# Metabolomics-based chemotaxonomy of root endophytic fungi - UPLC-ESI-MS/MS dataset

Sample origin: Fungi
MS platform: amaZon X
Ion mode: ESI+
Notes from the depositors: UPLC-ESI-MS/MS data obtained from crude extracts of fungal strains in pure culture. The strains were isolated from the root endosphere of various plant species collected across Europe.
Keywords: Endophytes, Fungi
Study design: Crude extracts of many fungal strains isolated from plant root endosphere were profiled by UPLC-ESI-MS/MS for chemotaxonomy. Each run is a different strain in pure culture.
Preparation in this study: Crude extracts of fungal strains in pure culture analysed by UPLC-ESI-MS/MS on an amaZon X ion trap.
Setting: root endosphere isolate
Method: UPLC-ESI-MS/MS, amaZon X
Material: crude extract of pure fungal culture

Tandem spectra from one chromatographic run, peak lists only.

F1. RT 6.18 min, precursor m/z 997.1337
Strong: m/z 978.530; 853.491; 852.545; 834.489; 764.474
Weak: m/z 994.570; 980.401; 979.543; 854.452; 851.499; 850.481; 836.493; 835.509; 766.484; 765.454; 749.504; 748.395; 735.489; 734.414; 707.422; 706.417; 398.360

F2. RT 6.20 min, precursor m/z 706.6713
Strong: m/z 561.350; 560.332; 398.318
Weak: m/z 688.333; 688.101; 687.303; 660.201; 632.220; 581.105; 580.062; 565.028; 562.325; 470.044; 469.083; 427.034; 401.092; 399.308; 383.021; 380.328; 334.062

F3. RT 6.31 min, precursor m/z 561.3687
Strong: m/z 281.066; 263.126; 245.081; 227.113; 199.103
Weak: m/z 281.998; 280.150; 264.139; 246.158; 228.055; 217.116; 209.059; 200.135; 189.121; 185.127; 181.046; 175.051; 173.101; 171.093; 163.126; 159.108; 157.100

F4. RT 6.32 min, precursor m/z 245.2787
Strong: m/z 227.088; 199.088; 185.105
Weak: m/z 217.119; 209.084; 203.093; 201.093; 189.068; 183.137; 175.031; 173.098; 171.060; 163.101; 161.107; 159.093; 157.083; 145.084; 143.108; 133.084; 131.093; 119.080; 117.095

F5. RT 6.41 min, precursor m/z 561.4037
Strong: m/z 281.063; 263.079; 245.104; 227.094; 199.114; 185.115
Weak: m/z 281.878; 280.327; 264.097; 246.167; 235.081; 217.109; 209.046; 201.198; 200.084; 197.072; 179.011; 171.074; 167.045; 163.148; 161.110; 157.007

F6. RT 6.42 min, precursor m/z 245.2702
Strong: m/z 227.088; 199.107; 185.124
Weak: m/z 217.098; 209.062; 203.090; 201.134; 189.039; 183.082; 175.056; 173.108; 171.067; 163.063; 159.096; 157.081; 145.081; 143.065; 133.116; 131.070; 129.047; 119.129; 117.073

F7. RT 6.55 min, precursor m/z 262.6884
Strong: m/z 245.083; 243.104; 215.110
Weak: m/z 244.100; 233.121; 227.076; 225.117; 219.057; 217.139; 216.145; 201.097; 199.134; 197.117; 189.140; 187.129; 185.132; 183.124; 173.106; 161.127; 159.074; 145.150; 133.108

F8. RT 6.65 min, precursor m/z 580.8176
Strong: m/z 303.080; 301.068
Weak: m/z 564.241; 563.183; 562.242; 561.160; 560.373; 546.173; 545.203; 531.276; 499.030; 440.039; 370.221; 349.981; 349.122; 324.130; 321.127; 320.181; 315.147; 304.129; 302.125; 299.987

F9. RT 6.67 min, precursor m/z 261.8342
Strong: m/z 243.069; 215.067; 201.102
Weak: m/z 244.114; 233.176; 231.043; 225.101; 217.073; 216.133; 207.092; 199.084; 197.059; 189.077; 187.129; 183.089; 175.147; 173.087; 161.087; 147.104; 145.087; 141.092; 133.052

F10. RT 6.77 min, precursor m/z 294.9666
Strong: m/z 277.123; 208.049; 193.045
Weak: m/z 275.119; 217.145; 207.094; 203.021; 199.011; 189.117; 183.077; 175.051; 165.045; 161.058; 155.046; 147.014; 139.053; 137.039; 133.148; 121.092; 119.157; 109.100; 107.084

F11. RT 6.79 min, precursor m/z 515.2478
Strong: m/z 498.197; 497.212; 496.120; 458.174; 457.137; 445.176; 441.161; 423.156; 253.039
Weak: m/z 495.214; 468.207; 460.207; 459.218; 442.206; 429.228; 424.192; 411.291; 385.169; 327.068; 305.120; 303.052; 235.038

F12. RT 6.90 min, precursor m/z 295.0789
Strong: m/z 277.113; 263.145; 207.056; 193.032; 155.047; 153.025; 137.055; 109.117
Weak: m/z 275.125; 245.091; 217.102; 209.095; 208.081; 203.035; 189.130; 175.085; 167.032; 165.049; 161.091; 147.104; 135.057; 125.098

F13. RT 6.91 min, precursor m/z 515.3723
Strong: m/z 498.182; 497.210; 495.224; 471.207; 460.171; 459.205; 457.153; 441.120; 253.057
Weak: m/z 472.210; 455.124; 445.157; 443.264; 432.250; 429.120; 413.257; 411.209; 383.151; 303.080; 285.075; 251.086; 237.065

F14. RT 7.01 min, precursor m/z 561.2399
Strong: m/z 281.101; 263.059; 245.067; 199.101
Weak: m/z 544.228; 515.213; 262.749; 246.113; 228.054; 227.089; 217.105; 209.094; 201.107; 200.076; 194.084; 189.021; 185.056; 183.076; 173.102; 171.018; 165.002; 157.098

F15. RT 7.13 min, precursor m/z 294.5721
Strong: m/z 275.153; 263.075; 261.139; 217.142; 209.084; 207.037; 193.036; 189.085; 183.032; 177.114; 167.030; 155.052; 137.075; 124.998; 109.102
Weak: m/z 249.167; 215.138; 204.956; 165.054; 153.015; 151.116; 135.053

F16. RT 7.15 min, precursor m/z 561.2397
Strong: m/z 281.055; 279.167; 263.126; 245.050; 199.083
Weak: m/z 551.701; 545.079; 544.256; 543.164; 542.284; 541.355; 541.112; 530.214; 469.196; 351.191; 349.139; 305.095; 303.111; 280.126; 246.108; 227.134; 185.075

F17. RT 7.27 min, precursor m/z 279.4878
Strong: m/z 262.075; 261.102; 259.113; 243.123; 236.933; 199.173; 151.103; 121.126
Weak: m/z 233.272; 218.146; 216.084; 214.993; 205.146; 187.173; 186.115; 185.064; 173.056; 165.053; 161.118; 149.105; 135.078; 109.112

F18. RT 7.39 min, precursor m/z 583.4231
Strong: m/z 303.102
Weak: m/z 567.200; 566.229; 565.216; 564.148; 546.089; 539.243; 528.181; 524.169; 523.067; 464.213; 462.251; 413.119; 355.130; 319.096; 318.008; 316.985; 304.136; 302.089; 301.036; 288.114; 287.168

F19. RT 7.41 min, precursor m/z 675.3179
Strong: m/z 658.324; 657.303; 632.291; 631.321
Weak: m/z 659.368; 655.267; 648.413; 647.391; 641.308; 639.317; 633.295; 630.412; 629.539; 629.261; 613.296; 603.277; 586.260; 585.280; 544.252; 534.367; 528.331; 415.221

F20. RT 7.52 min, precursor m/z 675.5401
Strong: m/z 658.323; 657.312; 631.282; 585.281
Weak: m/z 659.245; 656.232; 647.396; 640.293; 639.303; 633.308; 632.278; 630.390; 629.320; 614.282; 613.313; 603.354; 596.355; 586.306; 528.328; 415.168; 414.265; 395.161

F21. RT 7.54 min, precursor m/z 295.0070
Strong: m/z 277.165; 276.078; 275.060; 224.031; 221.121; 208.996; 208.077; 207.153; 193.045; 183.013; 155.073; 125.057; 109.075
Weak: m/z 263.083; 205.073; 181.077; 179.066; 167.978; 153.071; 139.106; 136.916; 127.072

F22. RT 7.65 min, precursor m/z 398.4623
Strong: m/z 388.070; 382.196; 381.208; 380.104; 379.201; 361.187; 353.190; 339.171; 332.278; 326.772; 265.103
Weak: m/z 380.280; 362.041; 356.140; 351.137; 333.284; 301.166; 299.110; 293.012; 276.207; 242.053; 164.130

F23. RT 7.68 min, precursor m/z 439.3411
Strong: m/z 421.218; 420.235; 419.213; 283.124; 265.141
Weak: m/z 422.213; 404.190; 403.216; 401.233; 393.237; 391.260; 377.239; 361.191; 321.156; 309.182; 293.208; 285.113; 282.102; 281.111; 267.100; 263.092; 221.101

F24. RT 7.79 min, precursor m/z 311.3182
Strong: m/z 293.143; 251.144; 190.991; 185.044; 184.038; 183.031
Weak: m/z 294.193; 292.094; 291.078; 266.147; 261.192; 237.054; 233.246; 209.080; 205.036; 195.003; 187.145; 181.051; 177.120; 161.053; 153.050; 125.051

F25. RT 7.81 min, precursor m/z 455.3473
Strong: m/z 437.197; 419.218
Weak: m/z 439.240; 438.158; 436.194; 435.229; 420.229; 407.231; 401.179; 392.181; 301.156; 300.136; 297.103; 291.091; 283.074; 281.090; 279.085; 265.134; 261.050; 207.139; 199.033; 165.123

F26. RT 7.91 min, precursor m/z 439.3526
Strong: m/z 285.139; 284.164; 267.130
Weak: m/z 423.240; 422.197; 421.245; 420.295; 420.090; 419.253; 404.242; 403.268; 367.075; 293.131; 286.126; 283.139; 268.142; 265.116; 263.055; 247.144; 223.086; 155.097

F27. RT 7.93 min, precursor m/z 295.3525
Strong: m/z 275.159; 207.141; 185.014; 184.054; 169.011; 141.022
Weak: m/z 277.261; 257.056; 237.064; 217.039; 197.011; 189.117; 183.094; 175.185; 161.076; 157.141; 147.086; 137.055; 125.056; 123.049; 111.081; 109.108

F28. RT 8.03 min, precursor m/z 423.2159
Strong: m/z 404.236; 369.099; 351.076; 295.109; 267.062; 223.105
Weak: m/z 406.105; 405.219; 403.185; 397.191; 387.254; 385.234; 377.059; 337.056; 305.284; 293.098; 287.240; 281.131; 268.137; 239.178; 193.141; 190.241

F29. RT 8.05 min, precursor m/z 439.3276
Strong: m/z 422.163; 421.229; 420.284; 403.251; 285.144; 284.148; 283.138; 267.135
Weak: m/z 419.262; 404.187; 401.133; 393.194; 385.224; 345.183; 309.161; 286.130; 268.136; 265.088; 263.022; 251.075; 193.087; 185.086

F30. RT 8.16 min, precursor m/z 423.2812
Strong: m/z 406.239; 405.215; 404.190; 403.208; 267.112
Weak: m/z 407.158; 387.249; 385.104; 376.205; 353.157; 351.135; 335.126; 323.141; 321.128; 309.052; 307.167; 295.055; 293.145; 289.142; 281.139; 265.103; 251.109

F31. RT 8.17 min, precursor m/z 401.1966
Strong: m/z 383.201; 382.201
Weak: m/z 384.228; 357.224; 356.283; 329.095; 315.089; 201.041

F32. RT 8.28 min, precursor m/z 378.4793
Strong: m/z 360.215; 332.241
Weak: m/z 361.206; 343.227; 342.170; 333.209; 293.942; 293.094; 257.084; 247.063; 239.093; 231.144; 229.134; 215.095; 213.161; 211.249; 203.055; 201.134; 169.079; 159.131; 145.168; 131.114

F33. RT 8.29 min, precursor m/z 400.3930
Strong: m/z 382.198; 380.159; 356.219
Weak: m/z 383.227; 381.205; 364.087; 358.200; 357.174; 340.053; 315.124; 314.170; 313.067; 297.049; 247.116

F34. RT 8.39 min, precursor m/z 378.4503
Strong: m/z 361.187; 360.199; 359.209; 358.210; 332.228
Weak: m/z 343.250; 342.242; 341.137; 333.201; 331.146; 258.126; 257.075; 247.062; 239.126; 231.097; 229.142; 213.106; 211.147; 203.146; 201.131; 145.048; 135.127

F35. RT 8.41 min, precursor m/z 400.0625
Strong: m/z 382.226; 381.154; 380.156
Weak: m/z 383.216; 357.302; 356.194; 354.210; 331.102

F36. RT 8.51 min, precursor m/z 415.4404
Strong: m/z 295.017; 119.082
Weak: m/z 398.135; 397.195; 333.243; 296.015; 279.027; 278.105; 277.071; 251.068; 247.113; 234.835; 134.096; 133.091; 127.053; 120.100; 118.066; 117.046

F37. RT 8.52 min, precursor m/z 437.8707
Strong: m/z 421.214; 303.092; 285.118; 283.168
Weak: m/z 427.179; 419.192; 418.298; 408.022; 407.075; 403.279; 393.273; 368.959; 321.039; 304.100; 284.084; 281.071; 267.148; 265.128; 253.090; 237.087; 189.107; 159.004

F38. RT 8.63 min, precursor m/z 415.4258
Strong: m/z 397.117; 295.071; 119.090
Weak: m/z 398.153; 370.258; 303.047; 285.076; 282.116; 279.034; 277.085; 258.978; 251.138; 248.122; 247.024; 151.017; 133.067; 127.144; 120.120; 117.023

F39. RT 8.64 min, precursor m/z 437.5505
Strong: m/z 421.275; 419.187; 303.058; 283.117
Weak: m/z 420.239; 418.199; 407.177; 403.210; 401.200; 393.213; 291.276; 285.173; 284.166; 281.102; 266.149; 265.107; 254.139; 253.102; 245.085; 237.109; 225.126; 193.145

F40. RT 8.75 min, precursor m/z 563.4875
Strong: m/z 520.184; 519.208; 491.089
Weak: m/z 547.415; 546.223; 545.259; 544.294; 526.263; 521.125; 493.034; 492.022; 483.189; 475.211; 465.195; 435.186; 417.121; 378.432; 363.031; 351.115; 313.088; 282.042; 223.006

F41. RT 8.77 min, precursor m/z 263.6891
Strong: m/z 245.078; 193.008; 155.019
Weak: m/z 246.053; 227.140; 219.086; 217.091; 207.994; 203.101; 200.072; 199.117; 194.040; 185.172; 175.012; 171.077; 157.086; 145.064; 137.150; 131.089; 121.089; 119.959; 115.990

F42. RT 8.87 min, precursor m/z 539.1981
Strong: m/z 522.208; 521.224
Weak: m/z 523.184; 520.241; 519.213; 503.262; 479.215; 478.272; 477.214; 462.259; 461.263; 459.204; 457.117; 383.140; 381.177; 368.245; 367.136; 366.109; 349.116; 305.944

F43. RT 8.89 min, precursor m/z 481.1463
Strong: m/z 463.237; 422.254; 421.212; 403.208; 327.146; 325.152; 285.157; 267.094; 265.091
Weak: m/z 464.250; 440.148; 439.309; 420.290; 419.184; 404.291; 401.186; 386.229; 385.156; 375.263; 328.158; 326.171; 268.081

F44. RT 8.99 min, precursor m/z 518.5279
Strong: m/z 500.250; 184.015
Weak: m/z 502.292; 501.259; 485.303; 185.012

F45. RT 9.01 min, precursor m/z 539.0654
Strong: m/z 521.240; 520.168; 519.213; 481.190; 477.234; 459.235
Weak: m/z 523.259; 522.216; 517.231; 505.116; 503.207; 501.182; 482.138; 478.240; 475.272; 460.144; 443.200; 442.181; 441.228; 381.118; 357.237; 335.219

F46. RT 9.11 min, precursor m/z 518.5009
Strong: m/z 501.292; 500.283; 184.037
Weak: m/z 502.265; 185.038

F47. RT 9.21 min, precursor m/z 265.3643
Strong: m/z 195.160; 194.032; 191.091; 177.086; 167.018; 153.005; 149.116; 134.994; 121.090; 107.147
Weak: m/z 250.142; 245.177; 217.077; 209.007; 205.235; 181.172; 161.184; 159.046; 155.011; 145.129; 125.058; 105.101

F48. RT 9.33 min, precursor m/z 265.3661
Strong: m/z 247.137; 245.083; 195.044; 194.057; 191.110; 177.090; 167.010; 163.119; 155.044; 153.098; 149.083; 135.061; 121.117; 107.110
Weak: m/z 219.111; 193.015; 161.194; 159.051; 145.027; 139.065; 137.003; 109.068

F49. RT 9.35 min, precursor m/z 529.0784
Strong: m/z 511.236; 510.303; 509.226; 494.154; 493.129; 492.101; 265.127
Weak: m/z 512.210; 510.059; 499.245; 495.133; 491.156; 485.315; 484.315; 483.233; 467.267; 404.084; 400.230; 371.182; 319.226; 315.153; 273.143

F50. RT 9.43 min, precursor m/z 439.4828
Strong: m/z 421.173; 403.215; 285.133; 284.142; 267.126
Weak: m/z 423.184; 422.295; 421.389; 404.191; 393.210; 385.234; 301.061; 293.088; 286.092; 283.107; 268.063; 265.116; 241.071; 239.010; 237.133; 209.073; 199.085

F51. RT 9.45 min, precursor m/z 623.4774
Strong: m/z 569.155; 551.183; 495.238; 477.230; 423.187; 369.158
Weak: m/z 604.252; 603.241; 602.193; 601.205; 570.152; 552.185; 496.248; 478.235; 442.168; 441.167; 424.202; 405.187; 370.112; 351.134; 295.101; 277.179

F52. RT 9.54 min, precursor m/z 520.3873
Strong: m/z 502.274; 184.029
Weak: m/z 503.275; 459.150; 433.248; 432.239; 431.334; 416.243; 350.084; 185.026

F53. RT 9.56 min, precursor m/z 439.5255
Strong: m/z 422.249; 421.264; 403.191; 285.136; 284.144; 267.110
Weak: m/z 423.253; 405.232; 404.242; 345.166; 294.148; 293.158; 291.179; 286.131; 283.183; 268.086; 265.098; 263.102; 225.142; 213.092; 171.058; 161.128

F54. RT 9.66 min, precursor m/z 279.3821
Strong: m/z 208.085; 177.033; 149.069; 121.068
Weak: m/z 219.152; 209.089; 207.084; 205.140; 190.988; 181.051; 173.144; 167.041; 165.055; 163.100; 159.034; 151.005; 145.082; 137.047; 135.132; 109.046; 107.066; 105.052

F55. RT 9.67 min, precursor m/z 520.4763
Strong: m/z 502.296; 184.049
Weak: m/z 504.279; 503.307; 185.008

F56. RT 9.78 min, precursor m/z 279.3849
Strong: m/z 208.045; 207.065; 177.093; 121.129
Weak: m/z 247.116; 209.064; 205.052; 191.044; 181.076; 173.136; 169.044; 168.045; 167.042; 163.014; 159.115; 149.080; 145.137; 137.029; 135.082; 131.061; 109.072; 107.139

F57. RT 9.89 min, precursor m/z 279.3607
Strong: m/z 208.075; 207.002; 177.042; 134.995
Weak: m/z 264.119; 219.129; 209.119; 205.165; 201.133; 195.022; 191.062; 181.086; 179.099; 173.055; 169.022; 159.080; 151.041; 149.115; 145.136; 121.079; 109.078; 107.114

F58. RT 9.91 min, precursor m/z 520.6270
Strong: m/z 503.311; 502.275; 184.030
Weak: m/z 504.355; 501.230; 496.273; 486.176; 484.141; 461.390; 461.110; 448.323; 443.276; 442.296; 423.271; 377.216; 357.144; 348.138; 293.980; 252.938; 238.083; 236.082; 184.973

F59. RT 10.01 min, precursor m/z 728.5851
Strong: m/z 669.334; 498.376; 481.314; 480.328
Weak: m/z 711.423; 710.359; 709.302; 671.330; 670.319; 500.390; 499.346; 482.316; 236.093

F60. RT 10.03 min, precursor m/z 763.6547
Strong: m/z 720.293; 719.308; 691.216
Weak: m/z 721.292; 709.327; 692.225; 666.274; 665.299; 617.221; 563.123; 551.245; 546.229; 545.229; 519.218; 495.177; 491.106; 477.259; 467.191; 465.179; 441.140; 423.167; 369.108

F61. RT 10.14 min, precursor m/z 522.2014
Strong: m/z 505.313; 504.303; 184.044
Weak: m/z 433.249; 418.268; 417.255; 185.028

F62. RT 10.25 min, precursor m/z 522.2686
Strong: m/z 434.264; 433.264; 417.273
Weak: m/z 505.342; 504.291; 503.268; 502.258; 462.204; 461.250; 435.354; 418.326; 185.035; 184.057

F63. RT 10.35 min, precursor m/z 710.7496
Strong: m/z 498.325; 481.300; 480.342
Weak: m/z 693.315; 589.353; 500.309; 499.351; 482.351; 237.056; 236.116
